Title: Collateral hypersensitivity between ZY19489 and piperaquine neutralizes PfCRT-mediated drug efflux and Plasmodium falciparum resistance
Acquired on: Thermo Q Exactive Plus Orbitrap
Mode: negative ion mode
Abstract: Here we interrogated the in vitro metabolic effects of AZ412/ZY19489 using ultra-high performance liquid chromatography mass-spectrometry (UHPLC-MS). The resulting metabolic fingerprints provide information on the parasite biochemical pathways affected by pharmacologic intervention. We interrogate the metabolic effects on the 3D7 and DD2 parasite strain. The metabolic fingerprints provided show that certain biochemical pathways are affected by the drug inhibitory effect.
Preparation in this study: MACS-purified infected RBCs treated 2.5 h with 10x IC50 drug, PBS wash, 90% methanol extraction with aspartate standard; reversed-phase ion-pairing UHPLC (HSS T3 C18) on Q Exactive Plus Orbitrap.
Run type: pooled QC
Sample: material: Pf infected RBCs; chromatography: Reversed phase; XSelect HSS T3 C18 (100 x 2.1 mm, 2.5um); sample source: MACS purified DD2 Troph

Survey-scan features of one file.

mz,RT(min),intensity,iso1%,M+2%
304.115,7.13,9.8e4,14,-
291.989,7.14,1.1e5,-,-
105.017,7.14,1.0e5,-,-
264.161,7.17,1.6e5,17,-
383.115,7.18,1.8e5,17,-
178.973,7.19,4.0e5,-,-
174.947,7.19,2.0e5,-,-
153.016,7.19,1.7e5,-,-
302.116,7.19,9.0e4,-,-
481.091,7.19,8.1e4,-,-
216.928,7.20,3.8e5,-,-
152.019,7.20,1.3e5,-,-
254.959,7.20,1.3e5,-,-
314.906,7.21,3.3e5,-,-
98.974,7.22,2.9e5,-,-
130.944,7.23,2.3e5,-,-
197.895,7.23,1.5e5,-,-
194.941,7.23,1.0e5,-,-
412.882,7.24,4.6e5,-,-
89.024,7.24,3.1e5,-,-
100.934,7.24,2.9e5,-,-
139.980,7.24,2.1e5,-,-
608.836,7.24,1.2e5,-,-
117.929,7.24,1.1e5,-,-
159.965,7.24,8.8e4,-,-
269.923,7.24,8.2e4,-,-
176.931,7.25,7.8e4,-,-
194.941,7.26,2.9e5,-,-
157.087,7.27,5.1e5,-,-
98.974,7.27,5.1e5,-,-
496.863,7.27,4.2e5,-,-
194.966,7.27,2.5e5,-,-
178.940,7.27,2.2e5,-,-
292.959,7.27,1.1e5,-,-
397.890,7.27,8.1e4,-,-
119.035,7.27,7.2e4,-,-
292.890,7.28,7.2e4,-,-
135.045,7.29,3.2e5,-,-
194.942,7.29,3.1e5,-,-
757.921,7.29,1.7e5,-,-
194.963,7.29,7.6e4,-,-
639.766,7.29,7.2e4,-,-
292.912,7.29,6.8e4,-,-
89.024,7.30,2.7e5,-,-
194.559,7.32,6.9e4,-,-
706.814,7.32,6.8e4,-,-
684.832,7.33,6.1e5,-,-
158.925,7.33,2.9e5,-,-
195.950,7.33,2.1e5,-,-
220.943,7.33,1.6e5,-,-
122.966,7.34,1.3e5,-,-
782.809,7.34,1.1e5,-,-
300.909,7.34,9.0e4,-,-
398.886,7.35,3.2e5,-,-
292.930,7.35,2.1e5,-,-
194.952,7.35,2.0e5,-,-
156.991,7.35,1.4e5,-,-
176.939,7.35,1.1e5,-,-
132.946,7.35,1.1e5,-,-
292.934,7.35,9.1e4,-,-
588.859,7.35,7.5e4,-,-
292.872,7.35,7.2e4,-,-
194.958,7.35,6.9e4,-,-
89.024,7.36,3.2e5,-,-
194.976,7.36,9.1e4,-,-
194.985,7.36,8.9e4,-,-
194.981,7.36,6.8e4,-,-
194.967,7.37,1.7e5,-,-
139.980,7.38,2.5e5,-,-
495.867,7.38,1.2e5,-,-
232.119,7.39,6.5e5,11,-
510.859,7.39,2.4e5,-,-
231.099,7.39,1.9e5,-,-
270.075,7.39,1.7e5,-,-
208.074,7.39,1.2e5,-,-
193.035,7.40,1.7e5,-,-
261.028,7.40,9.9e4,-,-
204.124,7.40,8.1e4,-,-
160.935,7.41,3.3e5,-,-
254.959,7.41,6.7e4,-,-
100.934,7.42,3.9e5,-,-
130.944,7.42,3.2e5,-,-
115.921,7.42,1.1e5,-,-
140.986,7.42,1.0e5,-,-
110.976,7.43,1.5e5,-,-
208.953,7.43,1.4e5,-,-
217.003,7.43,1.1e5,-,-
142.972,7.44,2.7e5,-,-
168.969,7.44,7.4e4,-,-
102.976,7.44,6.7e4,-,-
190.971,7.45,2.5e5,-,-
144.968,7.45,2.4e5,-,-
188.975,7.45,1.7e5,-,-
310.203,7.45,1.6e5,18,-
107.013,7.45,1.4e5,-,-
172.134,7.45,1.2e5,-,-
218.103,7.45,9.3e4,-,-
170.964,7.45,8.6e4,-,-
111.007,7.45,7.6e4,-,-
152.019,7.46,6.4e5,-,-
175.042,7.46,5.7e5,4,-
121.011,7.46,2.6e5,-,-
174.046,7.46,1.4e5,-,-
189.974,7.46,1.4e5,-,-
108.012,7.46,1.4e5,-,-
159.011,7.46,1.2e5,-,-
187.979,7.46,9.5e4,-,-
161.026,7.46,7.3e4,-,-
345.276,7.46,7.3e4,-,-
106.016,7.46,7.0e4,-,-
189.021,7.46,6.8e4,-,-
454.977,7.48,1.8e5,-,-
175.098,7.48,1.6e5,-,-
173.026,7.48,1.5e5,-,-
205.052,7.48,1.2e5,-,-
531.126,7.48,1.1e5,16,-
151.020,7.48,9.5e4,-,-
203.037,7.48,7.4e4,-,-
120.015,7.48,7.3e4,-,-
150.023,7.48,7.2e4,-,-
101.005,7.50,2.3e5,-,-
151.023,7.50,1.7e5,-,-
129.015,7.50,1.4e5,-,-
176.037,7.51,3.7e5,-,-
109.009,7.51,3.0e5,-,-
141.056,7.51,2.8e5,8,-
105.019,7.51,2.7e5,-,-
135.027,7.51,1.7e5,-,-
219.087,7.51,1.2e5,-,-
190.053,7.51,8.3e4,-,-
128.018,7.51,8.2e4,-,-
178.973,7.52,3.5e5,-,-
125.023,7.52,8.1e4,-,-
99.045,7.52,7.6e4,-,-
155.011,7.54,4.6e5,-,-
154.015,7.54,3.3e5,-,-
304.115,7.54,9.2e4,-,-
127.001,7.54,9.0e4,-,-
174.021,7.54,8.7e4,-,-
173.022,7.54,7.7e4,-,-
199.018,7.54,7.4e4,-,-
146.027,7.54,7.0e4,-,-
228.197,7.54,6.7e4,-,-
175.017,7.55,8.8e4,-,-
167.031,7.55,7.6e4,-,-
111.004,7.56,2.0e5,-,-
157.007,7.56,1.1e5,-,-
133.009,7.56,7.0e4,-,-
208.075,7.57,1.3e5,-,-
110.008,7.57,1.1e5,-,-
156.011,7.57,7.6e4,-,-
326.065,7.59,1.7e5,-,-
85.008,7.59,1.6e5,-,-
131.010,7.59,1.4e5,-,-
123.007,7.59,1.2e5,-,-
328.062,7.59,6.7e4,-,-
136.892,7.60,4.7e5,-,-
154.928,7.60,3.4e5,-,-
272.089,7.60,2.7e5,10,-
429.058,7.60,2.4e5,13,-
135.895,7.60,1.8e5,-,-
137.023,7.60,1.4e5,-,-
156.925,7.60,1.1e5,-,-
150.890,7.60,6.7e4,-,-
134.943,7.61,5.7e5,-,-
216.093,7.61,9.7e4,-,-
296.200,7.61,7.7e4,-,-
234.802,7.65,7.8e4,-,-
282.184,7.65,6.9e4,-,-
387.010,7.66,1.8e5,-,-
420.227,7.66,1.5e5,-,-
418.230,7.66,1.2e5,17,-
229.012,7.69,3.5e5,5,-
290.088,7.70,1.1e5,15,-
203.098,7.73,1.6e5,-,-
260.089,7.73,8.4e4,-,-
209.059,7.75,9.5e4,-,-
364.164,7.76,2.2e5,-,-
272.155,7.76,1.8e5,-,-
366.161,7.76,1.1e5,-,-
274.153,7.77,1.2e5,-,-
204.092,7.78,3.0e5,-,-
253.101,7.78,2.7e5,9,102
92.928,7.78,2.3e5,-,-
260.154,7.78,1.9e5,13,-
94.925,7.78,1.7e5,-,-
264.137,7.78,1.5e5,-,-
194.095,7.78,7.9e4,-,-
144.035,7.79,4.7e5,-,-
146.032,7.79,3.2e5,-,-
362.167,7.79,1.7e5,13,-
144.067,7.79,1.5e5,-,-
117.019,7.79,1.4e5,-,-
144.870,7.79,1.1e5,-,-
146.867,7.79,1.0e5,-,-
257.095,7.79,8.5e4,-,-
233.078,7.81,1.5e5,-,-
116.035,7.81,9.4e4,-,-
422.224,7.81,6.9e4,-,-
125.001,7.82,1.9e5,-,-
